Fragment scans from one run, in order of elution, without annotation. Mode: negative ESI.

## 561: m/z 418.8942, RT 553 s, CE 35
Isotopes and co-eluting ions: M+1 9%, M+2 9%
strong (>30%): 304.943
medium (5-30%): 289.034

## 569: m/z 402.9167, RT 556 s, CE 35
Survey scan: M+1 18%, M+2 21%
strong (>30%): 288.908
medium (5-30%): 273.049

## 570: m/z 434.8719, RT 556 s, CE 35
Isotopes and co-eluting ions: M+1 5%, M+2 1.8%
strong (>30%): 304.987
weak (<5%): 288.968

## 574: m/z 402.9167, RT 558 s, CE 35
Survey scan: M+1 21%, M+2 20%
strong (>30%): 288.929
medium (5-30%): 272.984

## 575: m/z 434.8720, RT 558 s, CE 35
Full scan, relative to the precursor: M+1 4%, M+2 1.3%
strong (>30%): 304.896
weak (<5%): 288.993

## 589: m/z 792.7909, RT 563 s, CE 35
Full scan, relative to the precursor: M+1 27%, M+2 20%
strong (>30%): 678.757
medium (5-30%): 548.856 662.953
weak (<5%): 435.012 532.937 564.845

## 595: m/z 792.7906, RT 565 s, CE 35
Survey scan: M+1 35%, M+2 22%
strong (>30%): 678.751
medium (5-30%): 548.910 662.813
weak (<5%): 418.963 434.875 532.915 564.885

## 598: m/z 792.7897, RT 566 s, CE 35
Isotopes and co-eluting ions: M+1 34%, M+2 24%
strong (>30%): 678.769
medium (5-30%): 548.915 662.869
weak (<5%): 418.894 434.988 532.952 564.960

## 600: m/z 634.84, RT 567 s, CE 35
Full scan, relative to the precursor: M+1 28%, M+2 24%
strong (>30%): 588.869
weak (<5%): 518.879 519.941 520.970

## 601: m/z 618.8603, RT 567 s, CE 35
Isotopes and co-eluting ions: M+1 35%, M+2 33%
strong (>30%): 572.864

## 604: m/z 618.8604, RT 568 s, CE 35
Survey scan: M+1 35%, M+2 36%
strong (>30%): 572.849

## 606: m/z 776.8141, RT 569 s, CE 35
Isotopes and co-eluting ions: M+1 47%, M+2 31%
strong (>30%): 662.756
medium (5-30%): 532.905 548.865 646.808
weak (<5%): 418.941 660.952

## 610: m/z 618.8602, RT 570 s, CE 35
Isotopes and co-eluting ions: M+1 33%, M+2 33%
strong (>30%): 572.859
weak (<5%): 505.003

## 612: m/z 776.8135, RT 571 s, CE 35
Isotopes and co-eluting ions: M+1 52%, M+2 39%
strong (>30%): 662.802
medium (5-30%): 418.934 532.845 548.852 662.196
weak (<5%): 646.871 660.856

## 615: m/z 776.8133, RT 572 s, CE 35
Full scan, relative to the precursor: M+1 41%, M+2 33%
strong (>30%): 662.710
medium (5-30%): 532.875 548.864 646.868
weak (<5%): 418.978

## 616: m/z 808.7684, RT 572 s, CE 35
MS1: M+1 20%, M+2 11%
strong (>30%): 678.813 694.772
medium (5-30%): 548.770 564.852
weak (<5%): 304.996 434.897 662.768

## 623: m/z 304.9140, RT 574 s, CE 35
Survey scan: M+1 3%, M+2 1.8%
strong (>30%): 174.891
medium (5-30%): 260.953
weak (<5%): 130.950

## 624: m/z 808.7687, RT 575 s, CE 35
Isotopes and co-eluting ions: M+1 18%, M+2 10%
strong (>30%): 678.738 694.737
medium (5-30%): 548.839 564.778
weak (<5%): 304.972 434.984

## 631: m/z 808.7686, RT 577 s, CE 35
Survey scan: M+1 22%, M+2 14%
strong (>30%): 694.756
medium (5-30%): 548.915 564.931 678.798
weak (<5%): 434.951

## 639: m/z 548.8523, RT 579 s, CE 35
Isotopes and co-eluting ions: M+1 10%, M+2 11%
strong (>30%): 418.997 434.830
medium (5-30%): 289.029 304.920

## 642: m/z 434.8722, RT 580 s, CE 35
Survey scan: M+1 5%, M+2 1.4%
strong (>30%): 304.927

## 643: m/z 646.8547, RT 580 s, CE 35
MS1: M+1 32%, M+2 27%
strong (>30%): 532.898
medium (5-30%): 403.003 418.989
weak (<5%): 289.085 517.019 530.988

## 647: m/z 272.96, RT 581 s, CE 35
strong (>30%): 158.895
medium (5-30%): 228.899
weak (<5%): 114.911

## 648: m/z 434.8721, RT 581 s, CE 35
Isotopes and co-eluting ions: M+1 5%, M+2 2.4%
strong (>30%): 304.913

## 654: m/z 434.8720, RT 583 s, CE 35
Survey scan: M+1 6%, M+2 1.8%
strong (>30%): 304.910

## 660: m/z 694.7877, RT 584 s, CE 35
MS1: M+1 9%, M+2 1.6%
strong (>30%): 434.938 564.771
medium (5-30%): 305.018

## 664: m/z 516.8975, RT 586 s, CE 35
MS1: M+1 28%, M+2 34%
strong (>30%): 402.888
medium (5-30%): 273.014 289.052

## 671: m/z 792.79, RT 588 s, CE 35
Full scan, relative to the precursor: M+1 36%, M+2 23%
strong (>30%): 678.744
medium (5-30%): 548.815 564.894 662.842
weak (<5%): 419.020 434.937 532.832

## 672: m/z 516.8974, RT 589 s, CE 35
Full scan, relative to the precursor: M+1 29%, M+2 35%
strong (>30%): 402.899
medium (5-30%): 273.031 289.029

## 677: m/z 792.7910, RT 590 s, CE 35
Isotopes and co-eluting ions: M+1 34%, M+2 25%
strong (>30%): 678.721
medium (5-30%): 548.823 564.809 662.793
weak (<5%): 418.944 434.901 532.919

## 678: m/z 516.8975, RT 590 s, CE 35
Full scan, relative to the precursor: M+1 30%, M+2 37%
strong (>30%): 402.916
medium (5-30%): 272.982 288.960

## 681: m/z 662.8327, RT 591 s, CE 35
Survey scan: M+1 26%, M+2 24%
strong (>30%): 548.816
medium (5-30%): 418.989 532.913
weak (<5%): 289.009 305.023 403.010 435.004

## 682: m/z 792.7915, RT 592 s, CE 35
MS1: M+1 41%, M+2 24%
strong (>30%): 678.749
medium (5-30%): 548.837 564.909 662.859
weak (<5%): 418.961 434.934 532.823

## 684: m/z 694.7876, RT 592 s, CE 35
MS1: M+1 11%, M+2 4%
strong (>30%): 564.817
medium (5-30%): 304.947 434.934

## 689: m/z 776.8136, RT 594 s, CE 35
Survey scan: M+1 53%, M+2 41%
strong (>30%): 532.719 662.767 720.981
medium (5-30%): 288.919 418.685 517.116 531.846 548.972 646.940 702.683 732.825 748.826 756.128
weak (<5%): 417.370 746.999

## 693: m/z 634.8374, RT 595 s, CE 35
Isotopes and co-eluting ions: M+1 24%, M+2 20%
strong (>30%): 588.870
weak (<5%): 519.911 520.921

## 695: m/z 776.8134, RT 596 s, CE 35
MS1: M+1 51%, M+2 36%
strong (>30%): 662.857
medium (5-30%): 532.835 548.877
weak (<5%): 418.976 660.853

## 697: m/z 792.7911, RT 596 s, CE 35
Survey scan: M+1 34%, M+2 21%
strong (>30%): 678.775 679.844
medium (5-30%): 548.883 549.882 564.880 662.887 678.165
weak (<5%): 418.931 419.801 434.877 565.943 663.679

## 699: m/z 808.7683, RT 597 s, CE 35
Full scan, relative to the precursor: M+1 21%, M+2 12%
strong (>30%): 694.734
medium (5-30%): 434.866 548.797 564.819 678.897

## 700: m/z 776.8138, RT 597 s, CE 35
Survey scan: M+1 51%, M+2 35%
strong (>30%): 662.762
medium (5-30%): 418.853 532.995 548.853
weak (<5%): 402.847 646.841

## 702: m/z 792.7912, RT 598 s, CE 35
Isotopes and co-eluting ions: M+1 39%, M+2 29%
strong (>30%): 678.734 679.827
medium (5-30%): 548.809 662.749
weak (<5%): 418.856 435.036 532.867 549.853 564.791 663.859

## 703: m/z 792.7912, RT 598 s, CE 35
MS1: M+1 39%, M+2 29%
strong (>30%): 678.769 679.732 680.900
medium (5-30%): 533.806 548.846 549.850 550.891 564.858 663.753 664.714
weak (<5%): 305.054 534.579 565.763 566.832 720.840

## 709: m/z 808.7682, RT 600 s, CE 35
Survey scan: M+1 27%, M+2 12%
strong (>30%): 678.830 694.817
medium (5-30%): 548.784 564.792
weak (<5%): 304.868 434.901

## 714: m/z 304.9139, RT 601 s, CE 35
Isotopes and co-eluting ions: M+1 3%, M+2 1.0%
strong (>30%): 174.903
medium (5-30%): 260.872
weak (<5%): 130.934

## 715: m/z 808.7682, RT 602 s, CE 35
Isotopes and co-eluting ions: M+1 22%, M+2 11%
strong (>30%): 678.747 694.730
medium (5-30%): 434.918 548.872 564.797

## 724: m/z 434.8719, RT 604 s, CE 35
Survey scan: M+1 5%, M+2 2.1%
strong (>30%): 304.923

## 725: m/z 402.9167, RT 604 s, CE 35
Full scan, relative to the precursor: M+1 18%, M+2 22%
strong (>30%): 288.961
weak (<5%): 273.052

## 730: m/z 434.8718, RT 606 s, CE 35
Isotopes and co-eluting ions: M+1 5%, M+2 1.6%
strong (>30%): 304.987
weak (<5%): 289.020

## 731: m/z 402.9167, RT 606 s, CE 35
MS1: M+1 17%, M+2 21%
strong (>30%): 288.982
weak (<5%): 273.033

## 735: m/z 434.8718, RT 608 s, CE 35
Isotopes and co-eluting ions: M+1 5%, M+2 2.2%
strong (>30%): 304.930
weak (<5%): 288.961

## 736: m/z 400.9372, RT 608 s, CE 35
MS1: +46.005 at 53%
strong (>30%): 288.955
medium (5-30%): 273.081

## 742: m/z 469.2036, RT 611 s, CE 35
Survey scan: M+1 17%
strong (>30%): 229.195 253.170 271.171 289.231
medium (5-30%): 235.184 422.998
weak (<5%): 145.044 166.953 187.200 192.219 263.128 355.059 451.300

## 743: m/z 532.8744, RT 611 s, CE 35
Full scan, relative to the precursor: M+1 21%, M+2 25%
strong (>30%): 418.919 419.875
medium (5-30%): 289.047 402.992 403.990
weak (<5%): 289.998 304.935

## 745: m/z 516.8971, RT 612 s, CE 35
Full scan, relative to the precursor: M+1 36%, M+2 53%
strong (>30%): 402.974
medium (5-30%): 289.058
weak (<5%): 272.972 286.902 387.036 401.018

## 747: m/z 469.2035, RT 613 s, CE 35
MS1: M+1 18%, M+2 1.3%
strong (>30%): 229.156 253.221 271.143 289.167
medium (5-30%): 167.170 235.155 423.012
weak (<5%): 145.123 192.080 263.011

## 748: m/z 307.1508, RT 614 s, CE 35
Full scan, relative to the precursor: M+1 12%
strong (>30%): 145.026 217.086
medium (5-30%): 101.007 177.015 187.059 229.165 247.160 259.125 271.157 289.170
weak (<5%): 143.949 160.925 174.989 253.142 261.105

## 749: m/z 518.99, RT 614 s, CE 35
strong (>30%): 304.912
medium (5-30%): 174.939 288.975 402.901 404.495 405.106
weak (<5%): 273.038 389.160 473.003

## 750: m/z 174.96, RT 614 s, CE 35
strong (>30%): 130.843
medium (5-30%): 146.937

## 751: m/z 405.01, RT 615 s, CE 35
strong (>30%): 174.869 275.167 289.011 290.967
medium (5-30%): 158.973 290.017 359.138
weak (<5%): 146.900 361.923 387.099

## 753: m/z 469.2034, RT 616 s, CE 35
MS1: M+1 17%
strong (>30%): 253.211 271.179 289.122
medium (5-30%): 167.159 229.193 235.111 423.130
weak (<5%): 185.104 187.001 192.018 451.149

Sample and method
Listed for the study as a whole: food metagenome, blank sample
MS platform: LTQ-FT (Thermo Fisher Scientific)
Sample: organism: food metagenome; food: Yogurt
Title: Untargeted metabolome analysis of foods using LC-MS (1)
